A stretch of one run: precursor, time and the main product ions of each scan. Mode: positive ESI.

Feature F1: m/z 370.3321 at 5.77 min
298.274|818, 280.264|1548, 268.263|860, 135.117|496, 121.102|880, 119.086|526, 116.107|4267, 109.102|884, 107.086|907, 95.086|1837, 93.070|871, 83.086|830, 81.070|1727, 79.055|536, 69.070|1008, 67.055|1006, 60.045|9999, 57.071|550

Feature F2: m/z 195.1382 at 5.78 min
195.138|2480, 185.006|2237, 177.128|1929, 166.995|2558, 159.117|2282, 149.133|2527, 135.117|6025, 133.101|3217, 107.086|3025, 97.065|2052, 95.086|5268, 93.070|7177, 91.055|2544, 83.050|3193, 81.070|9999, 81.034|4370, 79.055|3127, 67.055|5117

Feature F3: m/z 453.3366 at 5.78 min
355.206|5566, 191.143|5117, 175.148|3857, 173.133|5585, 161.133|4531, 159.117|5698, 147.117|5590, 145.101|5024, 135.117|5156, 133.101|9999, 123.117|3850, 121.101|8925, 119.086|5854, 109.102|6840, 107.086|6767, 95.086|6713, 93.070|3899, 81.070|5483

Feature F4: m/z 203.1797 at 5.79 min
203.180|9438, 175.148|1737, 161.133|3325, 148.120|705, 147.117|9999, 133.101|5082, 123.117|890, 121.101|2450, 119.086|3762, 109.102|4687, 107.086|2431, 105.070|6025, 95.086|5214, 93.070|1319, 91.055|1125, 84.960|991, 81.070|2719, 69.071|1411

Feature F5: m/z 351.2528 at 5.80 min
149.132|2246, 147.117|3435, 135.117|6899, 133.101|3986, 121.101|9999, 119.086|3015, 109.101|3532, 107.086|5771, 105.070|2287, 95.086|7914, 93.070|7607, 91.055|2986, 83.086|3711, 81.070|9657, 79.055|4555, 69.071|3737, 67.055|7660, 55.055|2272

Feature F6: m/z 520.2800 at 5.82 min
520.275|9999, 501.259|247, 492.280|452, 491.277|869, 476.285|736, 475.282|1180, 451.209|441, 408.224|269, 407.219|499, 287.125|511, 231.063|519, 219.061|262, 218.055|1057, 189.088|263, 188.081|981, 134.034|915, 133.026|385, 120.018|2696

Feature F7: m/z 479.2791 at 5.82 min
215.143|7465, 203.143|4533, 187.148|4440, 159.117|5034, 147.081|5620, 145.101|6694, 137.096|5825, 133.101|4794, 131.086|7499, 125.060|6772, 121.101|4543, 119.086|8046, 107.086|6528, 105.070|7245, 95.086|8373, 93.070|9999, 81.070|8915, 79.055|4699

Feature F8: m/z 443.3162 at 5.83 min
189.164|3364, 187.148|2981, 175.148|4504, 163.148|2715, 161.133|3103, 149.132|3720, 147.117|4184, 135.117|4357, 133.101|5908, 123.117|2414, 121.101|9999, 119.086|4177, 109.102|4406, 107.086|4133, 95.086|7778, 85.065|2780, 81.070|2544, 71.050|5043

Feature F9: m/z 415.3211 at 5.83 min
205.159|2929, 201.164|3073, 187.148|3332, 177.164|4421, 175.148|2656, 163.148|3437, 161.133|3217, 149.133|3193, 145.101|3120, 135.117|4814, 133.101|3405, 121.102|9999, 119.086|4257, 109.102|3542, 107.086|5009, 95.086|6059, 85.065|5688, 81.071|2605

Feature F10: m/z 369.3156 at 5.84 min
187.148|2837, 177.164|2788, 163.148|3110, 161.132|3628, 159.117|2588, 149.133|2727, 145.101|3056, 135.117|3369, 123.117|3322, 121.101|6030, 119.086|2441, 109.101|4787, 107.086|7865, 95.086|9999, 93.070|3069, 85.065|8983, 83.086|2384, 81.070|4101

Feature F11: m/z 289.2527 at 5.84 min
289.252|878, 271.242|565, 175.148|598, 164.152|652, 163.148|9999, 161.132|599, 152.083|479, 149.133|3374, 135.117|733, 123.117|2103, 121.101|1105, 109.102|1610, 107.086|1583, 95.086|1339, 93.070|752, 81.070|1666, 69.070|577, 67.055|577

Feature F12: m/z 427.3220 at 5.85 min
409.311|3449, 215.180|2529, 201.164|4716, 187.149|3906, 175.149|3420, 163.148|2666, 161.133|7563, 159.117|3591, 149.133|2932, 147.117|4609, 145.101|3130, 135.117|2551, 133.102|9999, 121.102|6235, 119.086|3691, 109.102|3779, 107.086|4648, 95.086|4253

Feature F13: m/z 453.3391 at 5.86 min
173.134|3088, 161.133|3213, 159.118|3669, 149.097|4689, 147.118|3794, 145.102|4453, 137.097|9999, 135.118|4445, 135.081|7455, 133.102|4812, 123.118|2839, 121.102|8495, 119.086|4887, 109.102|7538, 107.087|7431, 95.087|7572, 93.071|4145, 81.071|5488

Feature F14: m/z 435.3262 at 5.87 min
435.327|3513, 175.112|3569, 173.133|3523, 159.117|4087, 149.096|4216, 147.117|4138, 145.101|3479, 137.096|3686, 135.117|3530, 135.081|9999, 133.101|3867, 121.102|7446, 119.086|4458, 109.102|6908, 107.086|7045, 95.086|7114, 93.070|3469, 81.071|4814

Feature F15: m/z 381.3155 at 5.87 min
201.164|5361, 189.164|5727, 187.148|3745, 175.148|8705, 173.133|3647, 163.148|7563, 161.133|9999, 159.117|4499, 149.133|5688, 147.117|5922, 135.117|5312, 133.101|6030, 121.101|7035, 119.086|6537, 109.102|6874, 107.086|9066, 95.086|9223, 81.071|6157

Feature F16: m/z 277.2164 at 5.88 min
277.217|1597, 235.170|3208, 149.133|2209, 147.117|1622, 135.117|3244, 133.102|1479, 121.102|3176, 119.086|1587, 107.086|5844, 105.071|1758, 95.086|2973, 93.071|9999, 91.055|1407, 83.086|1443, 81.071|4152, 79.055|4672, 69.071|2099, 67.055|2549

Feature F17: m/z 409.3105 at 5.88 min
205.159|8300, 201.164|7968, 187.149|9901, 175.149|5790, 173.133|6259, 161.133|9672, 159.117|7533, 149.133|5361, 147.117|7734, 145.102|6445, 135.117|5551, 133.102|7455, 121.102|8412, 119.086|8002, 109.102|8466, 107.086|9447, 95.086|9999, 81.071|5478

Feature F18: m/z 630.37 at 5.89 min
430.228|5000, 429.225|9999, 370.207|3430, 369.203|8456, 353.208|1844, 315.191|1698, 310.187|1084, 309.182|2514, 305.135|924, 233.114|2418, 229.119|1008, 217.119|822, 173.094|1027, 166.060|2470, 149.058|2440, 107.047|2961, 93.070|1069, 83.011|1112

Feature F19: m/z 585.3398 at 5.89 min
525.318|444, 475.280|478, 454.266|1450, 453.263|9999, 394.243|662, 393.242|4907, 385.200|636, 383.221|822, 341.173|380, 333.168|798, 316.166|357, 315.158|606, 311.199|1889, 273.147|445, 257.151|564, 247.095|403, 165.053|391, 64.047|976

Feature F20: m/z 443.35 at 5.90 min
202.168|2793, 187.149|2927, 175.149|2639, 173.133|2632, 161.133|4262, 159.118|3498, 149.133|2851, 147.117|4316, 145.102|3745, 135.118|3510, 134.105|4724, 133.102|9999, 121.102|5312, 119.086|4372, 109.102|5673, 107.086|5585, 95.086|6220, 81.071|3444

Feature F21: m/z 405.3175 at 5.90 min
405.316|8490, 251.180|2364, 201.165|4816, 199.149|9999, 197.133|2369, 187.149|2976, 185.133|2959, 161.133|2759, 159.118|3193, 147.117|2469, 145.102|3947, 133.102|2668, 121.102|3230, 119.086|3176, 109.102|3391, 107.086|3667, 95.086|3437, 81.071|2286

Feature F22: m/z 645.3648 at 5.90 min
414.232|256, 413.231|3076, 413.182|205, 369.205|305, 354.214|994, 353.210|9999, 299.198|247, 293.188|1684, 277.104|702, 229.120|230, 217.120|290, 161.058|1218, 150.066|263, 149.058|219, 121.102|221, 107.086|227, 91.055|204, 83.011|975

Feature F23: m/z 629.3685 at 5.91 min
475.317|1290, 459.287|676, 437.266|1341, 430.230|1306, 429.225|9999, 369.204|6284, 353.210|1438, 315.194|1354, 309.183|2531, 305.137|683, 247.132|600, 233.115|2378, 166.061|1909, 149.057|1278, 107.047|2868, 105.071|612, 64.088|1777, 64.085|2578

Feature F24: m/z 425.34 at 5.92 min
201.164|4902, 187.148|5229, 175.149|3374, 173.133|3701, 161.133|5956, 159.117|4497, 149.133|3423, 147.117|5781, 145.101|4587, 135.117|4721, 133.101|6347, 121.102|6904, 119.086|4399, 109.102|7363, 107.086|6410, 95.086|9999, 85.065|4731, 81.071|7514

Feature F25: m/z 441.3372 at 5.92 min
201.164|3200, 187.148|3493, 175.148|2878, 173.133|3154, 161.133|4843, 159.117|3181, 147.117|3916, 145.101|3530, 135.117|3408, 133.101|9999, 121.101|5385, 119.086|3503, 109.101|5497, 107.086|5063, 105.070|2593, 95.086|5732, 81.070|3364, 63.986|4560

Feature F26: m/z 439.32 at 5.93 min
201.164|3449, 187.148|4697, 173.133|5068, 161.133|5517, 159.117|5786, 147.117|5659, 145.101|5136, 135.117|4270, 133.101|9999, 123.081|4289, 121.101|7558, 119.086|6152, 109.102|7934, 107.086|7948, 105.070|4050, 95.086|7602, 93.070|4660, 81.070|5283

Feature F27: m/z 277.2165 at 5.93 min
277.217|4641, 151.112|3718, 135.117|2961, 133.101|3823, 121.101|3669, 119.086|3010, 109.102|3718, 107.086|6493, 105.070|3906, 95.086|5385, 95.050|5805, 93.070|9999, 91.055|3110, 81.070|8285, 81.034|6752, 79.055|6054, 69.071|6650, 67.055|7782

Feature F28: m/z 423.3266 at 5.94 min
201.164|5644, 199.148|5190, 187.148|5746, 175.148|4694, 173.133|4987, 161.132|5737, 159.117|6547, 149.133|4663, 147.117|6952, 145.101|5410, 135.117|5380, 133.101|7314, 123.117|5009, 121.101|8100, 119.086|6899, 109.102|7470, 107.086|7016, 95.086|9999

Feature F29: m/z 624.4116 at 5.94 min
159.117|3725, 157.101|3244, 145.101|4980, 143.086|2486, 135.117|2639, 133.101|4116, 131.086|3120, 121.101|3320, 119.086|5512, 109.102|3708, 107.086|9228, 105.070|5947, 95.086|5917, 93.070|9999, 91.055|4824, 81.070|7260, 79.055|3781, 67.055|2961

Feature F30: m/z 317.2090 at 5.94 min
317.209|9999, 193.104|650, 191.107|1251, 188.153|645, 161.132|972, 147.117|752, 145.101|642, 121.101|1156, 119.086|1248, 109.101|677, 106.087|1072, 97.102|787, 88.076|1104, 81.070|660, 69.070|983, 60.045|1047, 57.071|1265, 55.055|867

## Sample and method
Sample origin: Euphorbiaceae
Mass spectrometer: Q-Exactive Plus
Preparation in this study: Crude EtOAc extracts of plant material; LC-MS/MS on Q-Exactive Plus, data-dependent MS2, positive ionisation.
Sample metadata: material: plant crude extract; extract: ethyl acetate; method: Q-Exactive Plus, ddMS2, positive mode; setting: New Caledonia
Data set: New Caledonian Euphorbiaceae part2
Repository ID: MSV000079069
